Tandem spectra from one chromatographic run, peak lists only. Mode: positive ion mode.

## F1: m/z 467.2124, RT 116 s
467.2113 100
461.1067 4
460.2191 3
446.1922 3
422.1380 3
389.1495 3
355.1176 3
294.8680 3
289.1383 4
268.1508 3
265.0500 4
215.0153 4
209.1031 5
151.0924 3

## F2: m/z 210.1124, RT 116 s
210.1109 100
194.0809 19
165.0518 18
154.0571 51
151.0088 19
145.0207 16
132.0890 18
130.0852 18
129.1046 16
120.0832 22
109.1018 25
104.0546 16
103.0536 20
96.0479 16

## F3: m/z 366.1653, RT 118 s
366.1703 100
330.1864 13
328.1919 14
320.1651 49
303.1462 17
270.0985 16
260.1281 13
252.1396 18
209.1352 17
171.0597 13
142.0491 100
114.0541 23
104.0538 13
86.0951 13

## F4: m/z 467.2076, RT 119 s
467.2134 100
465.2717 3
449.2113 6
447.1957 4
400.8882 3
362.1203 4
338.0963 5
299.9644 4
231.1726 3
214.0848 3
206.1867 4
202.8972 3
136.0776 3
95.9732 4

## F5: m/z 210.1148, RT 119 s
210.1122 100
181.1288 44
178.0655 27
154.0623 66
148.0584 31
147.0277 23
146.0014 24
136.0771 22
120.0849 30
120.0673 22
119.0503 24
116.0665 33
96.0471 32
82.0545 24

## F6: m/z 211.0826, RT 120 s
211.0858 100
201.0293 8
195.1243 16
182.0437 7
175.1199 12
175.0921 7
156.1606 7
154.0622 29
152.0694 12
141.0946 9
136.0775 11
126.0635 6
120.0825 20
96.0447 14

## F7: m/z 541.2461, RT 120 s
541.2430 100
539.2167 8
538.2581 7
498.4842 7
476.2348 7
450.0994 7
423.2039 7
345.1248 8
328.1842 7
302.1360 11
285.1469 7
234.0900 6
227.0961 11
118.9211 8

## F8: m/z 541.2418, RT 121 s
541.2483 100
539.2046 5
472.0677 7
403.0836 6
384.1219 6
357.1530 6
283.0842 6
274.0143 5
250.1066 5
248.9717 5
231.0651 6
207.9914 5
183.2093 5
157.0603 5

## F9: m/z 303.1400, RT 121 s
303.1364 100
285.1225 15
268.0805 11
247.7585 9
233.1248 9
226.1078 9
213.1192 9
189.1368 9
158.1358 12
133.0629 9
117.0722 18
105.0713 11
84.0816 8
81.0507 9

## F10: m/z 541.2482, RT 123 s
541.2456 100
539.2399 19
538.4540 6
535.4439 6
487.0706 6
433.0695 6
430.5161 7
323.0274 7
263.1418 6
246.0037 6
203.1087 7
202.9973 6
187.1429 8
149.0746 7

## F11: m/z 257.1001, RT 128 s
257.0991 100
241.0769 4
239.1122 5
238.1013 4
199.0455 4
196.0994 4
181.0532 5
176.1311 4
164.0663 3
162.0974 5
140.0690 5
139.0952 3
110.0647 3
87.0277 4

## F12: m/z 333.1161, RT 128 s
333.1154 100
331.1640 4
289.0931 7
275.1054 5
247.0013 4
227.1768 4
223.1432 4
213.1547 4
189.1169 4
188.0690 6
149.0636 4
148.0998 4
125.9475 3
123.0268 3

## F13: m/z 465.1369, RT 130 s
465.1384 100
463.2085 7
450.2165 9
429.0542 6
361.9651 7
323.1374 8
271.0603 6
233.1468 6
233.1212 6
222.0882 6
216.0845 7
203.1040 7
186.0587 6
169.0980 6

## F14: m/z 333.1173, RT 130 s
333.1156 100
331.1866 5
331.1514 5
317.1161 6
316.1539 5
289.1198 5
285.1085 8
252.0702 5
173.1376 5
150.0545 5
133.0827 9
87.0998 5
84.0824 7
84.0344 5

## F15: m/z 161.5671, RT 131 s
148.1547 10
148.0601 38
145.0174 26
139.0533 100
135.0487 13
134.1013 11
128.0371 10
127.0482 9
126.0442 59
122.0400 11
119.0517 12
113.0365 17
100.9923 13
100.0339 13

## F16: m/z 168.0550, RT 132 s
168.0545 100
163.0231 8
162.0098 7
151.0933 5
148.0273 7
147.0396 12
146.0415 22
139.0511 12
133.9812 5
125.9857 6
123.0907 9
117.0401 13
89.0608 9
84.9581 15

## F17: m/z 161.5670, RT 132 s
148.0598 24
148.0330 10
145.0178 25
139.0530 100
135.0475 11
130.0286 6
126.0432 70
121.9805 6
117.0395 11
113.0338 19
105.0459 6
104.0289 6
100.9919 7
88.9777 6

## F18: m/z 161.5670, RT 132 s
148.0635 34
148.0432 12
145.0131 26
139.0517 100
138.1040 18
136.0517 13
131.0639 10
126.0426 25
119.0004 11
117.0369 15
113.0378 14
100.9941 10
100.0154 12
84.9619 13

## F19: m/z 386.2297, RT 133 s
386.2308 100
384.1637 8
371.1400 7
340.2248 13
338.1264 7
314.0560 7
313.1337 7
192.1069 7
175.1245 9
171.1129 8
157.0809 6
156.0786 16
120.0827 7
110.0709 9

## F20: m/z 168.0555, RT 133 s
168.0527 100
163.0176 4
148.0555 11
146.0414 7
139.0471 10
126.0438 28
125.9848 8
122.0583 5
117.0428 11
116.0830 16
115.0748 6
105.0333 7
102.9706 6
84.9599 22

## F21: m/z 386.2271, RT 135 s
386.2280 100
384.2141 8
353.1725 8
347.1464 6
341.2010 8
330.1827 7
304.0370 7
249.0874 9
244.0640 6
223.0772 6
203.1088 6
187.1340 11
171.0875 10
156.0779 9

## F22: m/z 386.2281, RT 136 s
386.2285 100
384.2574 7
384.1783 14
341.2301 6
340.2249 12
281.1980 8
272.1521 6
217.1223 10
197.1312 9
171.1205 10
156.0776 10
129.1083 6
116.0703 8
110.0716 8

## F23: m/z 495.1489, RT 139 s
495.1475 100
493.1937 7
493.1660 6
492.2449 10
475.1764 6
406.1033 6
395.0242 6
376.2032 8
375.1715 7
358.1651 6
310.1692 5
309.1054 6
176.0733 11
122.0697 6

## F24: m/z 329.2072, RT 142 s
329.2059 4
327.2010 92
283.1751 7
239.1484 6
221.1374 8
178.1161 6
177.1124 41
134.0899 10
133.0861 100
116.0726 4
107.0710 2
90.0637 7
89.0601 96
87.0447 3

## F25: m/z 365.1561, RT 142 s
365.1591 33
363.1631 100
307.1669 1
306.1553 3
305.1572 15
187.1437 1
182.0788 1
157.1334 1

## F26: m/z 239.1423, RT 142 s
239.1401 100
222.1297 20
221.1291 79
221.1000 7
212.0903 5
184.0441 5
183.0684 5
175.1254 64
170.1750 5
157.0191 5
147.0806 6
146.0910 6
133.0841 5
107.0609 8

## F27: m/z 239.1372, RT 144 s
239.1410 64
222.1311 18
221.1300 100
221.0419 4
212.8895 5
211.1148 4
177.0974 4
176.1299 6
175.1230 42
147.0935 5
134.0956 4
110.0557 3
108.0671 5
84.0848 5

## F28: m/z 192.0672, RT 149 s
192.0662 17
187.0271 3
184.0534 3
174.0545 24
170.9759 3
167.9803 4
149.0587 3
147.0632 5
146.0596 100
140.0641 4
137.0595 3
128.0481 10
118.0704 3
113.0429 3

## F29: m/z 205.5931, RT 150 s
189.0686 3
189.0467 12
183.0783 100
171.9874 4
163.0280 20
161.0663 75
152.0627 6
148.0580 4
145.0168 14
139.0522 16
126.0432 4
124.9920 4
100.9916 7
95.0822 5

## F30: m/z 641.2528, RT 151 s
373.2300 3
372.2295 21
371.2282 100
371.1270 3
283.1775 2
273.1163 2
271.0324 18
178.1105 3
177.1125 12
175.0893 2
156.0103 11
134.0909 3
133.0858 29
89.0600 11

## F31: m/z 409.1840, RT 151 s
409.1858 13
407.1893 100
350.1894 2
349.1832 9

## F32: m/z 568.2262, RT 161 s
568.2281 100
566.2661 6
549.2633 7
524.2332 8
523.2324 9
522.2275 16
388.1866 9
370.1790 7
369.1587 4
356.1739 5
325.1956 6
324.1912 21
299.0671 4
267.1181 9

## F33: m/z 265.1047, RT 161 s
265.1047 100
242.1858 1
239.1519 1
230.7819 1
229.1566 1
228.0149 1
181.9161 1
165.1027 1
152.1070 1
133.0781 1
127.0409 1
122.0753 1
120.0817 1
97.0631 1

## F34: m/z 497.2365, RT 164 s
497.2364 20
495.2418 100
438.2383 3
437.2362 8

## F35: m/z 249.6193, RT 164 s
233.0716 30
228.1062 11
227.1049 100
207.0556 39
205.0916 44
189.0415 18
183.0780 23
181.0422 9
174.0743 15
163.0301 18
161.0649 29
152.0619 10
145.0178 31
139.0506 13

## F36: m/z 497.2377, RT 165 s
497.2416 12
495.2414 100
438.2405 2
437.2354 11

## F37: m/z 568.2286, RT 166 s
568.2313 100
566.2850 33
565.2819 100
525.2180 5
524.2343 6
523.2236 15
522.2263 20
472.5092 4
380.1245 5
370.1709 12
343.1633 5
304.0223 4
287.1181 4
182.0779 4

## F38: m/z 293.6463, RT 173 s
277.0957 43
271.1307 100
251.0805 50
249.1153 33
233.0699 52
227.1036 23
218.0993 17
207.0531 51
205.0936 20
196.0852 16
189.0437 40
163.0263 15
161.0662 15
145.0180 28

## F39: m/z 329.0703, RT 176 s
329.0680 100
327.0333 27
311.0595 28
309.1328 17
254.1195 19
229.0429 46
203.0716 18
193.0105 20
191.0785 23
185.1620 43
175.0111 32
133.0837 17
99.0452 22
86.0975 23

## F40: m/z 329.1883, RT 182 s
232.1302 4
221.1413 4
210.1159 6
199.1246 4
188.1036 15
178.1156 6
177.1118 23
173.0782 4
166.0907 28
155.0990 4
144.0779 29
133.0872 55
90.0642 6
89.0601 100

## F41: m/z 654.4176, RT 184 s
654.4175 9
652.4118 100
637.3920 2
636.3895 11
635.3851 34
591.3596 1
309.1907 1
265.1645 2
221.1384 3
177.1127 9
133.0861 21
131.0709 2
89.0603 18
87.0447 2

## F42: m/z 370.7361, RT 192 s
369.2281 15
221.1390 32
199.1275 21
177.1117 63
166.0921 8
155.1013 29
133.0860 100
131.0735 11
124.0805 18
103.0426 9
102.0679 14
89.0600 95
87.0451 10
80.0529 14

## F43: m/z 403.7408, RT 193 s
395.2287 40
384.7397 17
384.2347 31
271.0971 15
243.1526 16
232.1322 14
221.1380 22
210.1171 28
188.1036 42
177.1133 43
166.0905 42
144.0776 26
133.0858 86
89.0602 100

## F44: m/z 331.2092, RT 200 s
331.2081 100
329.1938 17
329.1470 8
313.1748 2
273.1623 2
267.1465 3
267.1168 3
191.0339 13
181.1196 2
171.1059 3
160.1318 4
133.0643 4
130.0660 4
105.0686 3

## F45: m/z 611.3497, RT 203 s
611.3445 100
609.3318 17
486.2619 31
471.2683 13
470.2684 33
346.1881 9
345.1812 44
344.1732 10
343.1677 8
180.1021 10
166.0881 8
155.0723 5
133.0874 12
89.0607 14

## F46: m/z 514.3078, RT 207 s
505.7940 25
505.2948 46
503.3134 18
495.2973 19
494.2961 86
396.3236 38
221.1411 19
210.1152 19
188.1021 21
177.1124 56
166.0892 22
144.0782 25
133.0861 56
89.0601 100

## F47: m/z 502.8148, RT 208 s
501.2585 10
494.8123 8
265.1671 9
243.1552 16
221.1389 30
199.1250 21
177.1118 49
175.1005 11
168.1078 12
166.0906 11
155.0997 14
133.0857 100
89.0602 65
80.0550 12

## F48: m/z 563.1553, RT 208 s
563.1550 100
561.3315 16
561.2511 19
560.3267 31
545.1403 29
426.0888 17
425.0950 24
377.1425 16
299.0540 37
287.0573 32
271.0638 18
259.0961 17
180.1037 26
133.0666 54

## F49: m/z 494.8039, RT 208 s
493.2593 18
492.2641 18
289.1051 19
273.1329 12
221.1377 30
206.0811 15
199.1275 30
184.0843 19
180.1009 19
177.1124 54
144.0778 17
133.0871 79
103.0371 12
89.0609 100

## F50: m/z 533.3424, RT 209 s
533.3419 26
527.3068 43
525.3367 40
524.8267 41
516.3186 34
265.1655 23
232.1314 28
221.1406 34
210.1181 19
180.1015 64
177.1116 46
133.0853 100
102.0688 24
89.0610 92

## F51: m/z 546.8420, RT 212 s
546.8433 25
545.2953 25
545.2509 15
221.1412 22
199.1274 50
188.1073 13
177.1120 58
166.0903 17
155.1001 15
134.0921 30
133.0854 79
89.0612 100
87.0441 23
80.0565 14

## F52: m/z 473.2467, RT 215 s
473.2469 21
471.2687 14
470.2668 32
348.1616 9
347.1604 31
346.1828 7
345.1814 14
304.1743 10
303.1709 35
181.1052 11
180.1020 100
168.0667 5
166.0842 3
124.0771 6

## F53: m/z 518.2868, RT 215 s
518.2911 24
516.2582 7
515.2744 5
502.2805 6
501.2793 20
500.2757 100
482.2605 7
376.1916 13
375.1906 37
357.1821 9
303.1645 7
195.1114 5
180.1009 25
166.0893 8

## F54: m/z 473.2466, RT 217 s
473.2462 13
471.2668 13
470.2653 21
348.1607 7
347.1587 32
346.1830 5
345.1790 12
345.1511 5
304.1724 6
303.1711 28
181.1053 11
180.1025 100
168.0650 9
124.0777 3

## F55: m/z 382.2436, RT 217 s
382.2422 4
380.2531 4
380.2240 4
367.1965 4
365.2163 8
348.2132 6
347.2062 30
343.1456 4
303.1586 4
259.1535 8
216.1311 15
215.1280 100
197.1134 6
166.0884 6

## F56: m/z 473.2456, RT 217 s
473.2458 14
471.2677 7
470.2637 17
348.1588 8
347.1589 32
346.1745 3
345.1825 9
345.1465 5
304.1723 5
303.1714 26
181.1055 15
180.1019 100
168.0659 7
124.0751 5

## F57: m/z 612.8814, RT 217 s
611.3433 100
594.3395 30
593.3326 94
470.2558 18
469.2498 34
468.2508 89
344.1739 71
343.1661 36
329.1512 15
302.1618 14
180.1015 23
177.1139 25
133.0856 31
89.0601 30

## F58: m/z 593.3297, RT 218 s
593.3259 100
591.3068 7
471.2726 8
471.2448 7
470.2608 17
469.2496 12
468.2498 28
346.1825 8
345.1786 45
344.1698 10
303.1679 9
285.1655 6
180.1033 13
166.0849 13

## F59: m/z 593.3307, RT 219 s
593.3304 100
591.3177 15
471.2732 6
470.2636 18
469.2521 16
468.2480 44
346.1816 5
345.1805 35
344.1718 16
343.1674 16
285.1639 6
225.1378 8
180.1020 9
166.0872 10

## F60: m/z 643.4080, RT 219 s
643.4053 100
637.8785 25
637.3828 26
635.4029 49
634.8895 84
627.3327 67
609.3286 43
591.3228 30
502.2633 73
466.2407 24
377.1729 82
177.1154 46
133.0841 95
89.0610 68

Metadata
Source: Homo sapiens
Instrument: maXis
Study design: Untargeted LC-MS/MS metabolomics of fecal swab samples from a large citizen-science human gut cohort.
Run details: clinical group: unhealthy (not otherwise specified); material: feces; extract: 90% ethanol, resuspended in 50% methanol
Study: AmericanGut3K dataset
